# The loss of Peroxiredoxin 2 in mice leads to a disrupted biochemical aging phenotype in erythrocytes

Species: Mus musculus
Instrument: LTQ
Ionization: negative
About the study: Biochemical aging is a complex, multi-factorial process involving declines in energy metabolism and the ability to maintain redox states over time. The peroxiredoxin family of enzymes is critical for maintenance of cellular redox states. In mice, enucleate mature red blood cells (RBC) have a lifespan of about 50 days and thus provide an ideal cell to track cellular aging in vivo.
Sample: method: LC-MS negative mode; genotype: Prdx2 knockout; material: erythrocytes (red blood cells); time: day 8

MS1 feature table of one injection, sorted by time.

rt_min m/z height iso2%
5.05 513.2 1.3e3 -
5.05 585.4 1.3e3 -
5.06 261.2 6.2e3 -
5.06 412.4 3.3e3 -
5.06 576.3 2.3e3 -
5.06 834.3 2.0e3 -
5.06 443.0 2.0e3 -
5.06 822.4 1.9e3 -
5.06 479.4 1.7e3 -
5.06 529.0 1.6e3 -
5.06 506.3 1.6e3 -
5.06 593.5 1.4e3 -
5.07 292.0 1.4e4 -
5.07 298.4 8.9e3 -
5.07 315.4 5.2e3 -
5.07 510.1 5.0e3 -
5.07 383.3 4.0e3 -
5.07 294.2 3.5e3 -
5.07 429.6 2.9e3 -
5.07 428.6 2.6e3 -
5.07 509.2 2.1e3 -
5.07 531.2 1.6e3 -
5.07 551.1 1.6e3 -
5.07 805.1 1.3e3 -
5.07 510.6 7.9e3 -
5.07 648.1 5.8e3 -
5.07 544.1 3.3e3 -
5.07 422.6 1.9e3 -
5.07 500.2 1.6e3 -
5.07 423.7 1.6e3 -
5.07 841.4 1.3e3 -
5.07 546.8 1.3e3 -
5.08 239.2 4.9e3 -
5.08 403.2 4.9e3 -
5.08 428.1 3.6e3 -
5.08 459.9 1.7e3 -
5.08 537.8 1.5e3 -
5.08 772.5 1.4e3 -
5.09 266.4 1.3e4 -
5.09 820.3 4.0e3 -
